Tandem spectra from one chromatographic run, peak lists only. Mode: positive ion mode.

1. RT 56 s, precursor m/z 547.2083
strong (>30%): 188.0716 189.0761
medium (5-30%): 173.0225 205.0997 276.9921 299.0137 303.1944 314.9889 391.8347 433.0027

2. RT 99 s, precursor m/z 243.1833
strong (>30%): 102.0910 123.1165
medium (5-30%): 81.0699 84.0806 101.0219 124.1202 128.1067 184.1714
weak (<5%): 79.0696 103.0945

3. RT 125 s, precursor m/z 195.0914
strong (>30%): 123.0407 138.0654 195.0880
medium (5-30%): 82.0311 107.0386 108.0736 110.0730 132.9501 156.9632 176.9856

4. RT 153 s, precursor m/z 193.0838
strong (>30%): 128.0489 146.0621
medium (5-30%): 107.0500 110.0791 118.0673 129.0538 132.0423 147.0629 149.0122 170.9573

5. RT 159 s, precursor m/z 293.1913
strong (>30%): 102.0910 123.1162 145.0499 202.1084
medium (5-30%): 84.0810 95.0856 99.0434 101.0239 128.1064 284.1856

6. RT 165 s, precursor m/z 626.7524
strong (>30%): 129.1022 136.0752 147.1130 268.0945 286.1022 310.1761
medium (5-30%): 130.0874 173.1284 231.0967 577.7599

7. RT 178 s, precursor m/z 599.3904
strong (>30%): 102.0910 298.1996 385.2693 599.3878
medium (5-30%): 120.0800 123.1172 202.1057 216.1258 324.2115 416.2275

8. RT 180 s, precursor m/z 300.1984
strong (>30%): 102.0916 145.0495 202.1076
medium (5-30%): 99.0450 115.0364 123.1157 146.0529 193.1380 203.1141 284.1881

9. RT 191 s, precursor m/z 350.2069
strong (>30%): 145.0500 202.1070 216.1232
medium (5-30%): 102.0946 123.1159 124.0887 228.1219 258.9194 270.9256 324.2113

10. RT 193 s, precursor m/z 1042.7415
strong (>30%): 110.0691 137.0845 147.1153 292.1622 310.1785 629.3253 924.0083 924.4924 1042.7397
medium (5-30%): 130.0846

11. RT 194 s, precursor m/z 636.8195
strong (>30%): 102.0562 129.1019 136.0760 140.0682 173.1272 181.0577 201.1236 203.1049 217.0840 231.0991

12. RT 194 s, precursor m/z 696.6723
strong (>30%): 110.0720 129.1017 136.0764 147.1129 199.0718 201.1221 217.0826 310.1747 500.2827
medium (5-30%): 302.1726

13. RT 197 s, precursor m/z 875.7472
strong (>30%): 102.0549 129.1027 187.1435 203.1005 213.0857 231.0969 243.1321 276.1526 308.1637 326.1712

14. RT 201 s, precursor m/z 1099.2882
strong (>30%): 854.8956 1075.0452 1075.3253 1091.1633 1095.5464 1099.2849
medium (5-30%): 82.9629 1070.7762 1074.7919 1089.5289

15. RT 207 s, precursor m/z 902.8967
strong (>30%): 110.0712 129.1016 136.0752 147.1123 217.0784 336.6817 337.1830 644.8271 645.3314 788.3762

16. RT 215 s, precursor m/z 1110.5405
strong (>30%): 211.1442 286.1754
medium (5-30%): 120.0782 129.0983 183.1489 189.1208 212.1492 287.1770 385.2478 962.4572

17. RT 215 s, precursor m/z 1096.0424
strong (>30%): 183.1474 211.1487 228.1719
medium (5-30%): 86.0990 101.0716 168.0749 212.0985 229.1748 366.1334 961.4543

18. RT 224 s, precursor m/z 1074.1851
strong (>30%): 286.1767
medium (5-30%): 183.1493 189.1239 211.1448 287.1799 385.2465
weak (<5%): 197.1317 204.0884 244.0934 288.1790

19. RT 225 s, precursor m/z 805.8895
strong (>30%): 183.1488 211.1443 286.1772
medium (5-30%): 129.0984 189.1199 195.0925 287.1783 301.1249 410.8577 595.2346

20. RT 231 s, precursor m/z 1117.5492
strong (>30%): 286.1755
medium (5-30%): 183.1516 189.1219 211.1461 212.1463 287.1776 385.2454 859.3766 974.9756 1117.5562

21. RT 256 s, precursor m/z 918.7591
strong (>30%): 88.0560 129.1053 169.1367 183.1480 211.1085 227.1800 228.1321 592.8545 742.3662 763.4095

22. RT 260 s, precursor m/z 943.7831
strong (>30%): 136.0762 169.1340 205.1201 211.1064 228.1332 280.1665 282.1808 299.1724 412.2583 933.5182

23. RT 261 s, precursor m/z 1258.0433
strong (>30%): 138.0577 168.0654 200.1061 204.0896 228.1342 299.1722 366.1363 412.2519 426.2683 525.3376

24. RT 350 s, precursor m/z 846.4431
strong (>30%): 119.0856 135.0806 281.1379 415.2120
medium (5-30%): 120.0885 136.0835 147.0646 416.2117 437.1925
weak (<5%): 129.0554

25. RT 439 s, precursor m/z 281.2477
strong (>30%): 149.0247
medium (5-30%): 44.9931 121.0291 151.0243 182.8892 191.0815 203.0715 204.0443 208.1164 272.1670

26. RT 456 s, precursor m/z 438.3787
strong (>30%): 89.0589 133.0860 239.1504 240.1551
medium (5-30%): 133.1123 134.0869 177.1143 184.0701 195.1204 199.0519

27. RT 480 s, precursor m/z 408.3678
strong (>30%): 184.0747 195.1239 264.2702 265.2679
medium (5-30%): 95.0854 124.9994 133.0836 150.9630 351.2505 368.3902

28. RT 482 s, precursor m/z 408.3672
strong (>30%): 184.0736 264.2684 265.2705
medium (5-30%): 82.0691 125.0013 151.1001 196.9013 219.9018 262.2857 281.0738

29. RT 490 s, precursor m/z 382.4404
strong (>30%): 382.4409
medium (5-30%): 131.0004 145.0313 150.0657 169.1176 174.9894 212.0840 214.2535 239.1014 260.7970

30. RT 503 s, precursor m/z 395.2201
strong (>30%): 158.9975 173.0115 174.9917 176.9867 189.0065 209.0821
medium (5-30%): 143.0012 144.9965 170.9954 185.0098

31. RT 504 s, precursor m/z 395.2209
strong (>30%): 153.0215 170.9943 173.0078 174.9883 176.9856 185.0070 189.0057 205.0194 331.1756
medium (5-30%): 167.0362

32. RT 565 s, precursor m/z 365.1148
strong (>30%): 365.1143
medium (5-30%): 101.0640 177.0323 184.0776 184.8938 226.9668 230.1977 262.2564 264.2792 267.8846

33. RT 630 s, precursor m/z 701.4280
strong (>30%): 645.3615 646.3699
medium (5-30%): 87.0476 99.0846 151.1557 159.0275 227.2063 337.2756 410.1841 569.3149

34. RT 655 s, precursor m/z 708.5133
strong (>30%): 495.2667 551.3300 552.3344 607.3914 608.3967 663.4556 664.4592
medium (5-30%): 439.2051 496.2697 665.4626

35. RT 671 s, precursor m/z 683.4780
strong (>30%): 615.4924 616.4955
medium (5-30%): 133.0858 261.1179 342.3432 359.2626 439.2841 551.3284 607.3853 635.5303

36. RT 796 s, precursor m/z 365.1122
strong (>30%): 365.1122
medium (5-30%): 90.9775 121.0316 162.0173 172.0996 185.0489 279.1812 325.2118 347.1209 350.2129

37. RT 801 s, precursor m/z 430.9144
strong (>30%): 365.1078
medium (5-30%): 90.9776 108.0781 123.0460 158.9622 239.1052 325.2366 363.1340 366.1145 429.3313

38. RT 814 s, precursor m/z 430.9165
strong (>30%): 365.1086
medium (5-30%): 90.9795 123.0422 132.0959 149.0216 158.9681 181.1046 203.1467 347.1074 429.2197

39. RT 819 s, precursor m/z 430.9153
strong (>30%): 158.9651 365.1061
medium (5-30%): 90.9767 90.9942 267.0454 305.0887 317.2914 366.1080 383.2549 429.2910

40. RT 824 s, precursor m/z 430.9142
strong (>30%): 365.1058
medium (5-30%): 90.9759 158.9627 177.0165 177.0896 226.9550 294.9500 295.0892 347.0964 429.3319

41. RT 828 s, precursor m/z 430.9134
strong (>30%): 158.9646 365.1041
medium (5-30%): 90.9763 176.9804 177.0146 226.9506 244.0790 251.0883 315.1941 429.3136

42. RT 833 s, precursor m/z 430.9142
strong (>30%): 365.1035
medium (5-30%): 90.9746 116.9920 123.0854 158.9666 159.9670 200.9863 347.0974 366.1056 429.2662

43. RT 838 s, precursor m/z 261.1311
strong (>30%): 261.1308
medium (5-30%): 105.0684 109.0532 119.0846 124.0687 130.0737 161.1027 162.0947 189.0879 206.1165

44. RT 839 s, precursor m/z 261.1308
strong (>30%): 261.1307
medium (5-30%): 105.0697 115.0562 123.0473 133.0664 143.0843 147.0795 161.0269 189.0923 220.1747

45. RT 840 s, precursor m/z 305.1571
strong (>30%): 303.1442 305.1560
medium (5-30%): 113.0563 133.0514 141.0726 184.0845 214.1267 219.0973 264.2344 278.1216

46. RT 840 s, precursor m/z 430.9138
strong (>30%): 365.1044
medium (5-30%): 90.9765 158.9650 226.9477 366.1064 429.2794
weak (<5%): 95.0854 177.0156 242.1323 245.0548

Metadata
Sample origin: Homo sapiens
Mass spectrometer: maXis
Study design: Untargeted LC-MS metabolomics of human breast milk samples to detect maternal drugs and dietary compounds in milk. The runs are milk samples from mothers plus blanks; there is no experimental group design.
Material: breast milk
Method: RPLC positive mode, maXis impact HD
Study: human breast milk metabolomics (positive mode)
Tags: breast milk, prenatal, drugs
Repository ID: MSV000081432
